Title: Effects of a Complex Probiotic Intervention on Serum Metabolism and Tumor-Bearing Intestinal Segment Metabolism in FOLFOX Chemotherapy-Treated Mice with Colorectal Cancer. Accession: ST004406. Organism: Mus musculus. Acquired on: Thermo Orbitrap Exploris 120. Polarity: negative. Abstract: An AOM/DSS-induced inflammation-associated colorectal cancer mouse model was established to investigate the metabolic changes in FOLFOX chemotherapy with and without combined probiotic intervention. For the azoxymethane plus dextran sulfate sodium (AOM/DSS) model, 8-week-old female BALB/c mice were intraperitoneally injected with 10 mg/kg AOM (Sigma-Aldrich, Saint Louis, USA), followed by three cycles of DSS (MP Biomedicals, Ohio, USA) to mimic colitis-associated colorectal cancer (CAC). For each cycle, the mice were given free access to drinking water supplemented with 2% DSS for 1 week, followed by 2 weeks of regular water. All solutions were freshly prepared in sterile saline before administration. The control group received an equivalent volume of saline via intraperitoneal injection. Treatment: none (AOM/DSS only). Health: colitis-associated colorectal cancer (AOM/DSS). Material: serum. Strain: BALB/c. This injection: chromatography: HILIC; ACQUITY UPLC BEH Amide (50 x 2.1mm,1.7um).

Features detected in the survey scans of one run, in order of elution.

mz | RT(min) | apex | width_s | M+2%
234.871 | 4.17 | 8.8e4 | 2 | -
311.988 | 4.17 | 8.6e4 | 3 | -
294.992 | 4.17 | 7.9e4 | 3 | -
116.982 | 4.17 | 7.7e4 | 5 | -
283.067 | 4.17 | 7.3e4 | 4 | -
303.130 | 4.17 | 6.7e4 | 4 | -
390.962 | 4.17 | 6.6e4 | 3 | -
392.834 | 4.17 | 6.2e4 | 5 | -
342.875 | 4.17 | 5.8e4 | 4 | -
208.936 | 4.17 | 5.8e4 | 4 | -
239.870 | 4.17 | 5.7e4 | 2 | -
181.937 | 4.17 | 5.2e4 | 4 | -
242.872 | 4.17 | 5.0e4 | 3 | -
313.949 | 4.17 | 4.7e4 | 2 | -
418.777 | 4.17 | 4.3e4 | 3 | -
395.062 | 4.17 | 3.9e4 | 3 | -
313.984 | 4.17 | 3.5e4 | 2 | -
102.027 | 4.17 | 3.4e4 | 10 | -
351.072 | 4.17 | 3.3e4 | 3 | -
402.802 | 4.17 | 2.8e4 | 3 | -
200.950 | 4.17 | 2.8e4 | 3 | -
321.062 | 4.17 | 2.5e4 | 3 | -
216.918 | 4.17 | 2.4e4 | 8 | -
560.708 | 4.17 | 2.3e4 | 2 | -
328.885 | 4.17 | 2.1e4 | 6 | -
366.925 | 4.18 | 1.7e6 | 3 | 9
210.971 | 4.18 | 9.5e5 | 15 | -
289.948 | 4.18 | 8.5e5 | 3 | -
330.995 | 4.18 | 7.7e5 | 3 | -
272.882 | 4.18 | 5.2e5 | 3 | -
290.945 | 4.18 | 4.5e5 | 3 | -
191.019 | 4.18 | 4.3e5 | 5 | -
282.974 | 4.18 | 4.2e5 | 4 | -
314.964 | 4.18 | 4.1e5 | 3 | -
365.929 | 4.18 | 3.7e5 | 3 | -
198.953 | 4.18 | 3.7e5 | 3 | -
209.975 | 4.18 | 2.4e5 | 14 | -
444.903 | 4.18 | 2.2e5 | 3 | -
115.003 | 4.18 | 1.8e5 | 11 | -
408.972 | 4.18 | 1.8e5 | 3 | -
329.999 | 4.18 | 1.8e5 | 3 | -
236.987 | 4.18 | 1.6e5 | 4 | -
390.831 | 4.18 | 1.5e5 | 2 | -
372.969 | 4.18 | 1.4e5 | 3 | -
235.008 | 4.18 | 1.4e5 | 4 | -
192.961 | 4.18 | 1.2e5 | 3 | -
388.831 | 4.18 | 1.1e5 | 2 | -
200.944 | 4.18 | 1.1e5 | 7 | -
273.882 | 4.18 | 1.0e5 | 2 | -
313.968 | 4.18 | 1.0e5 | 2 | -
281.978 | 4.18 | 1.0e5 | 5 | -
426.893 | 4.18 | 9.6e4 | 3 | -
387.832 | 4.18 | 9.4e4 | 3 | -
197.957 | 4.18 | 9.1e4 | 4 | -
384.833 | 4.18 | 9.0e4 | 3 | -
132.030 | 4.18 | 8.4e4 | 16 | -
282.947 | 4.18 | 8.2e4 | 7 | -
216.964 | 4.18 | 6.5e4 | 3 | -
166.014 | 4.18 | 6.0e4 | 8 | -
82.954 | 4.18 | 5.7e4 | 6 | -
443.906 | 4.18 | 5.4e4 | 3 | -
236.869 | 4.18 | 5.0e4 | 3 | -
211.970 | 4.18 | 5.0e4 | 14 | -
283.255 | 4.18 | 4.9e4 | 13 | -
138.987 | 4.18 | 4.7e4 | 3 | -
192.910 | 4.18 | 4.7e4 | 3 | -
333.057 | 4.18 | 4.6e4 | 3 | -
235.990 | 4.18 | 4.6e4 | 4 | -
407.976 | 4.18 | 4.5e4 | 2 | -
283.973 | 4.18 | 4.4e4 | 3 | -
212.969 | 4.18 | 3.5e4 | 3 | -
199.953 | 4.18 | 3.5e4 | 4 | -
378.962 | 4.18 | 3.4e4 | 2 | -
191.964 | 4.18 | 2.4e4 | 2 | -
100.933 | 4.18 | 2.3e4 | 3 | -
296.085 | 4.18 | 2.2e4 | 5 | -
264.964 | 4.18 | 2.2e4 | 6 | -
85.029 | 4.20 | 2.9e5 | 2 | -
262.952 | 4.20 | 2.5e5 | 7 | -
340.930 | 4.20 | 7.6e4 | 10 | -
261.000 | 4.20 | 4.7e4 | 3 | -
171.910 | 4.20 | 3.7e4 | 10 | -
364.950 | 4.20 | 3.0e4 | 9 | -
200.964 | 4.21 | 1.3e5 | 9 | -
225.007 | 4.21 | 8.5e4 | 3 | -
243.894 | 4.21 | 2.7e4 | 8 | -
252.900 | 4.21 | 2.6e4 | 10 | -
334.903 | 4.21 | 2.1e4 | 7 | -
111.008 | 4.22 | 6.3e5 | 5 | -
171.006 | 4.22 | 1.6e5 | 8 | -
173.965 | 4.22 | 1.3e5 | 41 | -
187.024 | 4.22 | 2.5e4 | 9 | -
212.980 | 4.24 | 3.7e5 | 3 | -
303.082 | 4.24 | 2.3e5 | 2 | -
285.071 | 4.24 | 1.3e5 | 2 | -
101.980 | 4.24 | 5.8e4 | 48 | -
298.921 | 4.24 | 3.6e4 | 11 | -
246.980 | 4.24 | 3.3e4 | 27 | -
260.088 | 4.24 | 2.6e4 | 3 | -
203.055 | 4.24 | 2.1e4 | 8 | -
138.980 | 4.25 | 2.0e4 | 11 | -
146.965 | 4.26 | 6.7e5 | 6 | -
210.991 | 4.26 | 3.0e4 | 3 | -
189.040 | 4.28 | 4.4e4 | 5 | -
208.934 | 4.30 | 1.9e5 | 3 | -
595.769 | 4.30 | 9.9e4 | 6 | -
175.024 | 4.32 | 1.0e6 | 4 | -
157.013 | 4.32 | 1.1e5 | 4 | -
192.972 | 4.32 | 2.1e4 | 34 | -
345.014 | 4.33 | 2.3e4 | 31 | -
146.965 | 4.34 | 1.1e6 | 5 | -
467.090 | 4.34 | 2.1e4 | 4 | -
148.969 | 4.36 | 2.1e4 | 21 | -
274.975 | 4.37 | 2.9e4 | 30 | -
230.038 | 4.38 | 2.1e4 | 22 | -
794.823 | 4.40 | 1.3e5 | 3 | -
616.191 | 4.40 | 3.4e4 | 3 | -
146.965 | 4.45 | 1.0e6 | 7 | -
158.993 | 4.45 | 1.7e5 | 4 | -
710.813 | 4.45 | 1.0e5 | 5 | -
660.290 | 4.45 | 8.0e4 | 3 | -
89.024 | 4.48 | 4.2e5 | 8 | -
387.024 | 4.48 | 2.5e4 | 37 | -
146.965 | 4.51 | 1.0e6 | 11 | -
242.051 | 4.51 | 3.7e4 | 33 | -
781.316 | 4.52 | 3.3e5 | 4 | -
561.216 | 4.53 | 2.8e4 | 2 | -
804.328 | 4.55 | 9.3e4 | 2 | -
203.103 | 4.55 | 3.3e4 | 9 | -
305.022 | 4.55 | 2.8e4 | 39 | -
818.850 | 4.56 | 1.7e6 | 5 | -
829.841 | 4.56 | 1.9e5 | 4 | -
545.565 | 4.56 | 1.3e5 | 4 | -
196.993 | 4.56 | 1.2e5 | 62 | -
239.039 | 4.56 | 9.7e4 | 37 | -
90.984 | 4.56 | 6.5e4 | 3 | -
840.832 | 4.56 | 6.2e4 | 5 | -
837.827 | 4.56 | 5.7e4 | 4 | -
91.039 | 4.56 | 5.5e4 | 3 | -
848.818 | 4.56 | 5.0e4 | 3 | -
102.027 | 4.56 | 3.1e4 | 19 | -
181.009 | 4.56 | 2.9e4 | 31 | -
831.345 | 4.56 | 2.7e4 | 3 | -
344.957 | 4.56 | 2.7e4 | 30 | -
859.809 | 4.56 | 2.5e4 | 5 | -
768.326 | 4.57 | 5.6e5 | 5 | -
673.703 | 4.57 | 4.9e4 | 5 | -
779.317 | 4.57 | 4.0e4 | 4 | -
511.882 | 4.57 | 4.0e4 | 4 | -
787.314 | 4.57 | 3.7e4 | 6 | -
381.007 | 4.57 | 2.7e4 | 37 | -
85.370 | 4.57 | 2.0e4 | 3 | -
796.321 | 4.59 | 8.1e4 | 5 | -
143.991 | 4.59 | 7.2e4 | 42 | -
178.983 | 4.59 | 3.4e4 | 48 | -
223.019 | 4.59 | 2.7e4 | 43 | -
896.900 | 4.60 | 1.4e5 | 4 | -
900.378 | 4.60 | 6.8e4 | 2 | -
1088.400 | 4.60 | 3.9e4 | 17 | -
967.354 | 4.60 | 3.4e4 | 24 | -
259.021 | 4.60 | 2.5e4 | 12 | -
162.030 | 4.60 | 2.4e4 | 36 | -
177.040 | 4.60 | 2.2e4 | 44 | -
101.024 | 4.61 | 5.8e5 | 23 | -
804.319 | 4.61 | 3.2e5 | 3 | -
96.960 | 4.61 | 8.6e4 | 38 | -
1089.023 | 4.61 | 4.6e4 | 10 | -
299.005 | 4.61 | 3.4e4 | 33 | -
373.042 | 4.61 | 3.0e4 | 15 | -
870.718 | 4.61 | 2.7e4 | 13 | -
846.377 | 4.61 | 2.7e4 | 3 | -
900.880 | 4.61 | 2.6e4 | 3 | -
535.877 | 4.61 | 2.4e4 | 3 | -
390.962 | 4.61 | 2.1e4 | 15 | -
302.145 | 4.62 | 3.3e4 | 6 | -
870.618 | 4.62 | 3.0e4 | 15 | -
1088.277 | 4.62 | 2.5e4 | 11 | -
1088.774 | 4.64 | 8.9e4 | 15 | -
111.008 | 4.64 | 8.6e4 | 7 | -
134.017 | 4.64 | 7.4e4 | 28 | -
967.466 | 4.64 | 6.7e4 | 9 | -
968.022 | 4.64 | 4.1e4 | 12 | -
161.008 | 4.64 | 4.0e4 | 24 | -
236.986 | 4.64 | 3.7e4 | 17 | -
332.991 | 4.64 | 3.2e4 | 13 | -
236.064 | 4.64 | 3.1e4 | 28 | -
967.575 | 4.65 | 7.4e4 | 17 | -
320.046 | 4.65 | 3.9e4 | 14 | -
242.079 | 4.65 | 3.7e4 | 8 | -
195.050 | 4.66 | 9.9e4 | 47 | -
274.139 | 4.66 | 8.1e4 | 9 | -
239.015 | 4.66 | 3.9e4 | 23 | -
969.468 | 4.66 | 3.5e4 | 9 | -
871.019 | 4.66 | 3.0e4 | 21 | -
88.988 | 4.68 | 1.3e6 | 10 | -
174.988 | 4.68 | 2.3e5 | 21 | -
117.019 | 4.68 | 1.3e5 | 26 | -
1088.898 | 4.68 | 5.8e4 | 17 | -
824.248 | 4.69 | 1.2e5 | 4 | -
147.029 | 4.69 | 1.0e5 | 43 | -
967.687 | 4.69 | 9.6e4 | 8 | -
368.058 | 4.69 | 3.5e4 | 18 | -
360.951 | 4.69 | 3.0e4 | 20 | -
263.951 | 4.69 | 3.0e4 | 15 | -
968.243 | 4.69 | 2.7e4 | 5 | -
378.961 | 4.69 | 2.5e4 | 25 | -
1088.648 | 4.70 | 6.3e4 | 12 | -
1088.523 | 4.70 | 6.2e4 | 18 | -
290.953 | 4.70 | 4.2e4 | 22 | -
111.008 | 4.72 | 2.6e5 | 5 | -
425.079 | 4.72 | 1.1e5 | 18 | 12
305.067 | 4.72 | 2.4e4 | 20 | -
171.910 | 4.73 | 3.4e4 | 15 | -
163.024 | 4.73 | 3.1e4 | 24 | -
88.988 | 4.74 | 1.4e6 | 11 | -
262.952 | 4.74 | 3.1e5 | 16 | -
340.929 | 4.74 | 2.1e5 | 15 | 12
205.034 | 4.74 | 7.8e4 | 18 | -
611.142 | 4.74 | 7.7e4 | 13 | -
312.854 | 4.74 | 5.9e4 | 19 | -
304.999 | 4.74 | 5.4e4 | 18 | -
274.988 | 4.74 | 3.9e4 | 19 | -
382.976 | 4.74 | 3.6e4 | 18 | -
90.992 | 4.74 | 2.1e4 | 15 | -
264.949 | 4.74 | 2.1e4 | 13 | -
129.019 | 4.75 | 1.7e5 | 13 | -
337.039 | 4.75 | 3.9e4 | 12 | -
309.855 | 4.75 | 3.4e4 | 19 | -
112.040 | 4.75 | 3.1e4 | 43 | -
75.008 | 4.75 | 2.6e4 | 42 | -
98.024 | 4.77 | 3.8e4 | 47 | -
181.013 | 4.77 | 3.6e4 | 40 | -
298.930 | 4.77 | 3.4e4 | 13 | -
390.831 | 4.77 | 2.1e4 | 18 | -
380.933 | 4.77 | 2.1e4 | 15 | -
89.024 | 4.78 | 1.0e6 | 44 | -
372.969 | 4.78 | 2.6e5 | 12 | 9
103.040 | 4.78 | 1.8e5 | 18 | -
87.008 | 4.78 | 8.0e4 | 11 | -
178.972 | 4.78 | 5.2e4 | 28 | -
418.906 | 4.78 | 5.0e4 | 14 | -
967.909 | 4.78 | 4.7e4 | 15 | -
295.993 | 4.78 | 4.3e4 | 11 | -
78.959 | 4.78 | 4.2e4 | 12 | -
102.056 | 4.78 | 3.9e4 | 44 | -
99.008 | 4.78 | 3.1e4 | 25 | -
870.818 | 4.78 | 2.7e4 | 22 | -
293.996 | 4.79 | 1.4e5 | 11 | -
191.030 | 4.79 | 9.1e4 | 13 | -
385.005 | 4.79 | 4.9e4 | 11 | -
191.004 | 4.79 | 4.3e4 | 11 | -
191.001 | 4.79 | 2.4e4 | 7 | -
111.008 | 4.81 | 4.7e5 | 11 | -
155.001 | 4.81 | 3.0e5 | 21 | -
371.973 | 4.81 | 7.5e4 | 11 | -
415.016 | 4.81 | 5.3e4 | 11 | -
270.002 | 4.81 | 4.6e4 | 33 | -
216.059 | 4.81 | 4.5e4 | 9 | -
294.992 | 4.82 | 5.1e5 | 12 | -
174.946 | 4.82 | 7.7e4 | 30 | -
282.957 | 4.82 | 2.9e4 | 14 | -
129.055 | 4.82 | 2.9e4 | 45 | -
450.947 | 4.82 | 2.8e4 | 11 | -
308.854 | 4.82 | 2.1e4 | 21 | -
96.969 | 4.83 | 2.9e5 | 27 | -
103.040 | 4.83 | 1.8e5 | 23 | -
90.027 | 4.83 | 4.0e4 | 43 | -
118.998 | 4.83 | 3.9e4 | 19 | -
209.029 | 4.83 | 2.2e4 | 42 | -
154.061 | 4.84 | 3.3e5 | 45 | -
131.082 | 4.84 | 2.4e5 | 16 | -
87.008 | 4.84 | 9.4e4 | 7 | -
213.085 | 4.84 | 5.7e4 | 8 | -
305.046 | 4.84 | 3.9e4 | 16 | -
199.133 | 4.84 | 2.3e4 | 44 | -
234.912 | 4.86 | 5.0e4 | 32 | -
202.026 | 4.86 | 2.2e4 | 29 | -
968.132 | 4.87 | 2.6e4 | 8 | -
255.106 | 4.88 | 6.9e4 | 26 | -
258.081 | 4.88 | 3.1e4 | 28 | -
328.026 | 4.88 | 2.8e4 | 28 | -
271.997 | 4.88 | 2.2e4 | 29 | -
145.097 | 4.89 | 3.7e5 | 2 | -
173.103 | 4.89 | 3.7e5 | 18 | -
252.923 | 4.89 | 3.1e4 | 30 | -
189.124 | 4.89 | 2.4e4 | 10 | -
299.169 | 4.92 | 2.2e4 | 16 | -
271.080 | 4.92 | 2.1e4 | 14 | -
145.097 | 4.93 | 6.8e5 | 14 | -
348.041 | 4.93 | 5.5e4 | 31 | -
265.056 | 4.93 | 4.5e4 | 13 | -
174.107 | 4.93 | 2.8e4 | 17 | -
243.074 | 4.93 | 2.0e4 | 20 | -
307.150 | 4.94 | 8.2e4 | 23 | -
278.998 | 4.94 | 5.5e4 | 24 | -
277.999 | 4.95 | 5.2e5 | 25 | -
330.030 | 4.95 | 7.9e4 | 21 | -
356.170 | 4.95 | 6.0e4 | 43 | -
307.955 | 4.95 | 5.1e4 | 23 | -
313.184 | 4.95 | 4.5e4 | 15 | -
293.062 | 4.95 | 3.1e4 | 18 | -
341.190 | 4.95 | 2.8e4 | 14 | -
398.122 | 4.97 | 8.6e4 | 28 | -
279.996 | 4.97 | 3.4e4 | 18 | -
469.159 | 4.97 | 2.4e4 | 19 | -
320.046 | 4.98 | 4.9e4 | 16 | -
295.919 | 4.99 | 1.2e5 | 27 | -
496.159 | 4.99 | 2.2e4 | 16 | -
355.976 | 5.00 | 1.9e5 | 23 | 11
319.062 | 5.00 | 1.2e5 | 22 | -
230.075 | 5.00 | 9.0e4 | 31 | -
373.896 | 5.00 | 8.5e4 | 25 | -
309.102 | 5.00 | 2.2e4 | 21 | -
433.953 | 5.02 | 3.4e4 | 23 | -
385.932 | 5.02 | 2.3e4 | 22 | -
374.895 | 5.04 | 2.1e4 | 32 | -
237.957 | 5.05 | 4.6e4 | 33 | -
248.988 | 5.05 | 4.5e4 | 23 | -
203.022 | 5.05 | 2.4e4 | 6 | -
296.918 | 5.05 | 2.4e4 | 29 | -
325.966 | 5.08 | 1.4e5 | 22 | -
227.100 | 5.08 | 1.1e5 | 27 | -
247.989 | 5.09 | 4.3e5 | 23 | -
191.055 | 5.09 | 2.2e4 | 33 | -
166.983 | 5.10 | 1.4e5 | 47 | -
234.920 | 5.10 | 3.4e4 | 44 | -
249.985 | 5.10 | 3.0e4 | 25 | -
315.925 | 5.12 | 1.6e5 | 34 | -
229.978 | 5.12 | 2.4e4 | 24 | -
326.965 | 5.12 | 2.2e4 | 22 | -
244.960 | 5.13 | 4.0e4 | 38 | -
403.943 | 5.15 | 4.9e4 | 22 | -
238.869 | 5.17 | 6.1e4 | 24 | -
284.918 | 5.17 | 3.7e4 | 18 | -
239.870 | 5.17 | 3.6e4 | 23 | -
236.869 | 5.17 | 3.4e4 | 22 | -
304.926 | 5.17 | 3.1e4 | 24 | -
318.847 | 5.17 | 2.3e4 | 9 | -
313.929 | 5.18 | 1.5e6 | 32 | -
172.957 | 5.18 | 8.5e5 | 52 | -
391.906 | 5.18 | 4.2e5 | 27 | 15
292.890 | 5.18 | 1.5e5 | 23 | -
116.928 | 5.18 | 1.4e5 | 40 | -
372.969 | 5.18 | 1.3e5 | 15 | -
227.004 | 5.18 | 9.3e4 | 35 | -
94.980 | 5.18 | 8.0e4 | 45 | -
82.954 | 5.18 | 7.7e4 | 19 | -
469.884 | 5.18 | 6.8e4 | 21 | -
174.954 | 5.18 | 6.3e4 | 49 | -
234.871 | 5.18 | 5.2e4 | 33 | -
371.973 | 5.18 | 4.1e4 | 12 | -
84.951 | 5.18 | 3.3e4 | 17 | -
306.855 | 5.18 | 3.1e4 | 17 | -
176.894 | 5.18 | 2.6e4 | 15 | -
288.908 | 5.18 | 2.2e4 | 21 | -
232.924 | 5.19 | 3.8e5 | 41 | -
236.952 | 5.19 | 2.7e5 | 46 | -
314.929 | 5.19 | 2.7e5 | 32 | -
237.949 | 5.19 | 1.5e5 | 45 | -
340.930 | 5.19 | 1.3e5 | 13 | -
208.934 | 5.19 | 1.2e5 | 36 | -
310.901 | 5.19 | 9.6e4 | 22 | 11
173.957 | 5.19 | 9.1e4 | 51 | -
240.870 | 5.19 | 8.0e4 | 34 | -
154.946 | 5.19 | 7.4e4 | 50 | -
233.923 | 5.19 | 6.4e4 | 30 | -
367.925 | 5.19 | 5.6e4 | 19 | -
232.978 | 5.20 | 1.3e5 | 35 | -
286.910 | 5.20 | 4.6e4 | 25 | -
310.853 | 5.20 | 3.9e4 | 17 | -
292.944 | 5.20 | 3.3e4 | 28 | -
388.830 | 5.20 | 2.8e4 | 18 | -
450.947 | 5.20 | 2.5e4 | 13 | -
338.894 | 5.20 | 2.4e4 | 36 | -
384.833 | 5.20 | 2.4e4 | 10 | -
194.905 | 5.22 | 1.7e6 | 51 | -
195.905 | 5.22 | 2.8e5 | 51 | 4
350.859 | 5.22 | 1.5e5 | 38 | 15
192.910 | 5.22 | 8.8e4 | 48 | -
196.903 | 5.22 | 8.6e4 | 51 | -
237.870 | 5.22 | 5.9e4 | 25 | -
444.903 | 5.22 | 5.4e4 | 18 | -
210.931 | 5.22 | 4.9e4 | 35 | -
370.867 | 5.22 | 4.6e4 | 15 | -
256.918 | 5.22 | 4.0e4 | 40 | -
390.831 | 5.22 | 3.9e4 | 19 | -
256.960 | 5.22 | 3.7e4 | 31 | -
242.872 | 5.22 | 3.6e4 | 24 | -
387.832 | 5.22 | 3.1e4 | 11 | -
426.892 | 5.22 | 2.7e4 | 13 | -
311.855 | 5.22 | 2.4e4 | 15 | -
396.864 | 5.22 | 2.3e4 | 28 | -
389.832 | 5.22 | 2.1e4 | 13 | -
412.872 | 5.22 | 2.0e4 | 18 | -
334.895 | 5.23 | 3.9e4 | 22 | -
337.896 | 5.23 | 3.8e4 | 39 | -
428.836 | 5.23 | 3.2e4 | 31 | 40
348.933 | 5.23 | 2.2e4 | 19 | -
467.139 | 5.23 | 2.1e4 | 45 | -
293.889 | 5.26 | 3.1e4 | 26 | -
